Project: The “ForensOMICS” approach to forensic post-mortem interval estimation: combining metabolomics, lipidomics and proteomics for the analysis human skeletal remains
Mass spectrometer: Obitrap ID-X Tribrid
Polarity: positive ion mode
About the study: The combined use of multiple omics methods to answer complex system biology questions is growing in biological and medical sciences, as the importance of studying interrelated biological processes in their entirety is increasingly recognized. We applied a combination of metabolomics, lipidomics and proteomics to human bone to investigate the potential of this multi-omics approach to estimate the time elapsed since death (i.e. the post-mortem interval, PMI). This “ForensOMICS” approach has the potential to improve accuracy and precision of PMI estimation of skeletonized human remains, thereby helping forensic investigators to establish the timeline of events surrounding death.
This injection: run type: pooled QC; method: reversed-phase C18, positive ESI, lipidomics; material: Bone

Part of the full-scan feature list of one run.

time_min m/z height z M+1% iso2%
0.37 836.5868 6.1e5 - - -
0.37 554.0584 4.9e5 - - -
0.37 717.5197 4.4e5 - - -
0.37 866.0957 4.2e5 2 63 -
0.37 612.4261 3.9e5 3 87 -
0.59 777.5431 1.9e6 2 81 -
0.59 748.5357 1.9e6 - - -
0.59 814.0735 1.8e6 1 21 -
0.59 835.5843 1.3e6 - - -
0.59 663.4545 1.3e6 - - -
0.59 505.3898 1.2e6 - - -
0.59 584.4727 1.2e6 - - -
0.59 601.4706 1.1e6 1 25 -
0.59 992.7435 1.1e6 1 53 -
0.59 712.5075 1.0e6 - - -
0.59 680.4785 1.0e6 - - -
0.59 577.7436 9.9e5 - - -
0.59 860.6649 9.6e5 1 41 -
0.59 548.7272 9.6e5 - - -
0.59 646.4682 9.4e5 - - -
0.59 1080.7963 9.2e5 1 42 -
0.59 664.4598 9.1e5 1 30 -
0.59 879.6102 7.7e5 2 82 -
0.59 1168.8487 7.6e5 1 43 29
0.59 452.3219 7.2e5 - - -
0.59 816.6396 7.0e5 1 47 -
0.59 1036.7703 6.9e5 1 55 11
0.59 876.6605 6.9e5 - - -
0.59 904.6914 6.8e5 1 60 -
0.59 843.5820 6.8e5 - - -
0.59 554.4620 6.8e5 - - -
0.59 878.6396 6.7e5 - - -
0.59 558.4163 6.6e5 - - -
0.59 483.3759 6.4e5 - - -
0.59 689.5235 5.9e5 1 13 -
0.59 920.6859 5.9e5 1 45 -
0.59 1124.8221 5.8e5 1 72 38
0.59 772.6134 5.8e5 - - -
0.59 760.5784 5.7e5 1 42 -
0.59 948.7174 5.6e5 1 91 -
0.59 1008.7389 5.5e5 1 54 -
0.59 858.6010 5.3e5 - - -
0.59 554.3926 5.1e5 - - -
0.59 598.4879 5.1e5 1 52 -
0.59 570.4197 5.0e5 - - -
0.59 832.6347 4.9e5 1 51 -
0.59 700.5562 4.7e5 - - -
0.59 593.0868 4.7e5 - - -
0.59 728.5876 4.6e5 1 40 -
0.59 866.0968 4.6e5 - - -
0.59 788.6092 4.5e5 1 44 -
0.59 964.7126 4.3e5 1 59 -
0.59 622.4398 3.9e5 - - -
0.59 1096.7911 3.9e5 1 100 -
0.59 637.1140 3.8e5 - - -
0.59 616.4886 3.7e5 - - -
0.59 1140.8170 3.7e5 1 51 -
0.59 524.4517 3.7e5 - - -
0.59 804.5656 3.6e5 - - -
0.59 568.7343 3.5e5 3 87 -
0.59 636.4452 3.5e5 - - -
0.80 708.5118 3.6e5 - - -
0.85 466.4100 1.3e6 - - -
0.85 422.3841 1.3e6 - - -
0.85 510.4357 1.1e6 1 32 -
0.85 594.4443 8.8e5 - - -
0.85 554.4618 6.2e5 1 43 -
0.85 902.1255 5.3e5 - - -
0.85 466.3736 4.4e5 1 29 -
0.85 660.9850 4.2e5 - - -
0.85 585.4411 4.0e5 - - -
0.85 598.4517 3.9e5 - - -
0.94 549.0613 3.8e5 - - -
1.04 673.4938 4.6e5 - - -
1.13 510.4359 7.6e5 1 29 -
1.13 466.4100 7.6e5 - - -
1.13 554.4619 4.2e5 1 40 -
1.34 695.3254 3.8e5 - - -
1.48 655.0785 3.8e5 - - -
1.51 640.7376 4.1e5 - - -
1.52 537.6754 1.2e6 3 75 -
1.52 552.6855 1.1e6 - - -
1.52 567.0260 9.0e5 - - -
1.52 581.7013 8.6e5 3 74 -
1.52 611.0521 7.4e5 3 63 -
1.52 596.3770 5.6e5 3 124 -
1.52 567.6948 5.0e5 - - -
1.52 995.4990 4.0e5 - - -
1.53 863.5349 6.4e5 1 61 -
1.53 478.9744 6.2e5 - - -
1.54 753.4697 1.7e6 1 33 -
1.54 841.5217 1.2e6 1 44 -
1.54 1124.8221 6.7e5 - - -
1.54 885.5478 6.2e5 2 99 -
1.54 1037.7727 5.8e5 - - -
1.54 625.7280 5.7e5 3 95 -
1.54 947.9699 5.0e5 - - -
1.54 820.5127 4.5e5 - - -
1.54 929.5737 4.3e5 - - -
1.54 1012.5023 3.8e5 - - -
1.54 733.5496 3.7e5 - - -
1.54 836.5869 3.7e5 - - -
1.54 902.1243 3.6e5 - - -
1.55 552.3510 9.8e5 - - -
1.55 508.3249 8.2e5 3 120 -
1.55 553.0196 7.3e5 - - -
1.55 830.9419 4.2e5 - - -
1.55 479.6434 4.2e5 - - -
1.56 643.4048 1.7e6 2 66 -
1.56 797.4960 1.4e6 2 101 -
1.56 650.3948 1.0e6 2 67 -
1.56 523.0004 9.9e5 3 94 -
1.56 493.6499 8.9e5 3 78 -
1.56 864.0365 8.0e5 - - -
1.56 606.3685 6.4e5 2 89 -
1.56 834.6130 6.0e5 - - -
1.56 694.4205 5.5e5 2 85 -
1.56 601.4698 5.3e5 - - -
1.56 439.3820 5.1e5 - - -
1.56 878.6389 4.7e5 - - -
1.56 747.5654 4.7e5 - - -
1.56 716.4336 4.5e5 - - -
1.56 881.4508 4.4e5 - - -
1.56 880.1121 4.3e5 - - -
1.56 860.6639 4.3e5 - - -
1.56 904.6901 4.2e5 - - -
1.56 1005.4999 3.9e5 - - -
1.56 672.5245 3.7e5 - - -
1.56 992.7426 3.5e5 - - -
1.57 687.4308 1.9e6 2 69 -
1.57 731.4572 1.9e6 2 69 -
1.57 621.3917 1.7e6 2 68 -
1.57 775.4828 1.7e6 2 71 -
1.57 819.5087 1.6e6 2 89 -
1.57 599.3786 1.3e6 2 59 -
1.57 753.9715 1.3e6 - - -
1.57 577.3657 1.0e6 2 61 -
1.57 555.3525 9.1e5 - - -
1.57 672.4077 9.0e5 2 58 -
1.57 483.4079 8.9e5 - - -
1.57 842.0233 8.7e5 - - -
1.57 496.3839 8.6e5 - - -
1.57 567.3607 8.3e5 - - -
1.57 533.3397 8.1e5 - - -
1.57 703.5384 8.0e5 - - -
1.57 562.3423 7.4e5 - - -
1.57 628.3813 7.1e5 2 76 -
1.57 513.4184 6.6e5 - - -
1.57 907.5611 6.5e5 - - -
1.57 798.4992 6.0e5 - - -
1.57 584.3552 6.0e5 2 64 -
1.57 628.4621 5.7e5 - - -
1.57 858.0982 4.7e5 - - -
1.57 526.3945 4.4e5 - - -
1.57 1140.8159 4.4e5 - - -
1.57 976.4819 4.3e5 - - -
1.57 938.9883 4.3e5 - - -
1.57 820.5968 4.0e5 - - -
1.57 1027.5368 3.5e5 - - -
1.58 883.4356 4.9e5 - - -
1.58 673.8546 3.6e5 - - -
1.59 511.3266 5.8e5 2 87 -
1.59 742.9017 4.3e5 - - -
1.59 818.4125 3.8e5 - - -
1.59 678.8713 3.8e5 - - -
1.60 489.3138 6.0e5 2 56 -
1.60 555.8540 5.9e5 - - -
1.60 445.2876 5.7e5 - - -
1.60 630.3448 5.5e5 - - -
1.60 664.3322 4.5e5 - - -
1.60 781.4214 4.0e5 - - -
1.60 699.3812 3.9e5 - - -
1.61 401.2618 4.1e5 - - -
1.62 696.4361 1.4e6 1 39 -
1.62 740.4625 8.0e5 1 43 -
1.62 722.3831 5.6e5 - - -
1.62 623.3153 5.4e5 - - -
1.62 692.3708 4.9e5 - - -
1.62 423.2750 4.6e5 - - -
1.63 595.3191 6.8e5 - - -
1.63 784.4876 5.7e5 - - -
1.63 692.4049 5.3e5 - - -
1.63 637.3306 5.2e5 - - -
1.63 596.3022 5.1e5 - - -
1.63 568.3098 5.0e5 - - -
1.63 724.3975 4.8e5 - - -
1.63 467.3004 4.8e5 - - -
1.63 648.3790 4.6e5 - - -
1.63 609.3357 4.1e5 - - -
1.63 604.3521 3.9e5 - - -
1.63 677.3250 3.9e5 - - -
1.63 568.2720 3.8e5 - - -
1.64 538.2987 5.7e5 - - -
1.64 495.2561 5.5e5 - - -
1.64 665.3621 5.5e5 - - -
1.64 682.3541 5.3e5 - - -
1.64 453.2454 4.9e5 - - -
1.64 424.2190 4.9e5 - - -
1.64 469.2401 4.9e5 - - -
1.64 566.2927 4.6e5 - - -
